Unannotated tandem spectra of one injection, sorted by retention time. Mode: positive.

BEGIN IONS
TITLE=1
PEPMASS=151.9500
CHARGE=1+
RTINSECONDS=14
79.055 3
82.014 4
84.944 5
92.900 12
100.025 11
105.004 3
107.960 100
108.961 4
118.035 7
128.019 26
129.020 6
133.927 5
146.030 3
147.136 3
END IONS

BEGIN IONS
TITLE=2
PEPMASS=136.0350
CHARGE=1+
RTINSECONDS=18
56.965 3
79.055 2
90.948 2
91.054 3
94.900 3
97.008 11
99.003 15
113.019 37
122.019 100
136.034 22
END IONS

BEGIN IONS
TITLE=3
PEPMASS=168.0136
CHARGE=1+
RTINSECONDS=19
84.038 2
84.960 6
105.963 17
116.966 11
125.060 3
130.982 44
144.998 100
END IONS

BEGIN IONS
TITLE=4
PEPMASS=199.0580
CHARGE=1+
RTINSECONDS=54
74.097 100
84.960 13
100.076 24
176.980 45
END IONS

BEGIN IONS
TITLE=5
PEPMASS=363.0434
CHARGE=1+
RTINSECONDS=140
74.927 3
84.960 5
124.104 3
180.044 5
198.055 4
207.033 3
208.040 26
226.050 11
232.928 3
258.737 3
335.048 38
353.060 100
354.061 3
363.044 41
END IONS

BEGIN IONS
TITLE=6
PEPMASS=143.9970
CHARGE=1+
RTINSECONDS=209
56.965 3
78.997 4
79.018 11
84.960 89
88.023 7
97.008 15
102.013 3
102.970 14
104.009 3
116.002 3
120.024 28
120.981 4
121.966 7
122.019 100
END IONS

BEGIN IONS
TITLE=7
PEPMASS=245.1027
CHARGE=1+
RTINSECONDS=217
84.960 8
173.059 45
222.900 6
230.079 21
245.104 100
END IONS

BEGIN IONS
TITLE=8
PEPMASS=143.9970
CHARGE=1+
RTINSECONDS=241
70.013 3
78.997 3
79.018 17
84.960 82
88.023 7
97.008 13
102.970 13
104.009 3
116.002 3
120.024 24
120.981 5
121.966 9
122.019 100
140.030 3
END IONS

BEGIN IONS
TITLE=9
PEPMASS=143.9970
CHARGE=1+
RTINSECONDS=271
56.965 5
70.013 4
78.997 3
79.018 21
84.960 86
88.023 9
97.008 9
102.970 16
104.009 3
120.024 21
120.981 6
121.966 15
122.019 100
134.012 3
END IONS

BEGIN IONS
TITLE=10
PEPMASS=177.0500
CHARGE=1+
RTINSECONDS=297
119.049 21
121.101 9
132.934 6
148.858 5
149.023 100
149.096 7
153.937 11
177.054 7
END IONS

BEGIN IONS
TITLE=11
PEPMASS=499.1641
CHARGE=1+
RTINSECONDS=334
56.965 12
98.976 56
116.986 17
124.991 29
143.002 100
161.012 48
185.013 43
203.023 12
251.058 23
259.065 15
277.075 17
453.161 22
471.169 29
499.163 39
END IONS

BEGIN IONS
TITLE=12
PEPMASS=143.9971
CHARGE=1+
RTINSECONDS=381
56.965 5
62.930 19
70.013 7
79.018 35
84.960 83
88.023 19
102.970 13
103.956 14
116.972 9
120.024 7
120.965 10
120.981 4
121.966 100
122.019 52
END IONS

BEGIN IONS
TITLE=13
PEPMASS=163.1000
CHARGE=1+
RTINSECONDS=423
72.937 35
90.948 12
100.024 5
112.967 4
113.964 100
122.071 4
131.974 45
154.990 4
163.098 47
END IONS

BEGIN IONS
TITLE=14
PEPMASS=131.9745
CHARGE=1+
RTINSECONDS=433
62.930 20
72.938 49
87.004 8
88.004 86
89.002 36
90.903 100
90.948 19
97.010 37
98.007 15
108.914 10
113.964 30
115.964 21
121.966 14
131.974 9
END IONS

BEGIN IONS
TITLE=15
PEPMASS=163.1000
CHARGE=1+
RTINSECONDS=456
71.930 4
71.941 3
72.938 30
90.948 12
100.024 3
105.034 3
112.967 4
113.964 100
115.943 3
123.079 3
131.974 41
133.954 3
154.990 3
163.098 45
END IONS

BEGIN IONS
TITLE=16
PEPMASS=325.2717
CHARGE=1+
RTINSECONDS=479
51.020 5
54.068 6
211.024 8
319.266 9
325.271 100
END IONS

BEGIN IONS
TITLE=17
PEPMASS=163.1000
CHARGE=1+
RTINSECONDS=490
55.935 3
71.930 4
72.937 33
90.948 13
112.967 3
113.964 100
122.071 3
123.079 5
131.974 40
133.954 4
154.990 4
163.098 61
END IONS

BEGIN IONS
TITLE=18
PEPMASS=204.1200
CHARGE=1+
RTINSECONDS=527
72.937 9
90.948 4
112.967 2
113.964 100
131.975 46
154.990 11
163.098 4
187.098 4
END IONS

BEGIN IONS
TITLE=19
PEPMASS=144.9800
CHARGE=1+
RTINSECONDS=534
62.930 16
103.956 10
121.966 100
144.982 5
END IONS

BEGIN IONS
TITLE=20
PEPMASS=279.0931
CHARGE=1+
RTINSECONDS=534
124.087 12
204.093 7
219.058 15
242.123 7
250.127 7
279.094 100
END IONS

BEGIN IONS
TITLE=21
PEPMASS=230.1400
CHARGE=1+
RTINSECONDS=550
128.043 6
148.087 11
189.114 19
226.773 6
230.142 100
END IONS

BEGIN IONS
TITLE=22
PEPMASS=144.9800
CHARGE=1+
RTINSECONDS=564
62.930 18
103.956 10
121.966 100
144.982 6
END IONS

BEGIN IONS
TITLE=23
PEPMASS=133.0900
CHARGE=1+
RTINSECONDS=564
57.906 10
64.928 49
89.002 54
89.060 100
92.900 40
117.960 15
123.965 21
END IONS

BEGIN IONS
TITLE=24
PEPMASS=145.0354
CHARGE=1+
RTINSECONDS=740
62.930 5
78.997 2
84.960 11
97.008 7
102.970 2
103.956 4
104.008 3
118.968 3
121.966 28
122.019 100
145.035 3
END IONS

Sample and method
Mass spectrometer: Q Exactive
Run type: blank
Data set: SEED - Saliva Dataset
Accession: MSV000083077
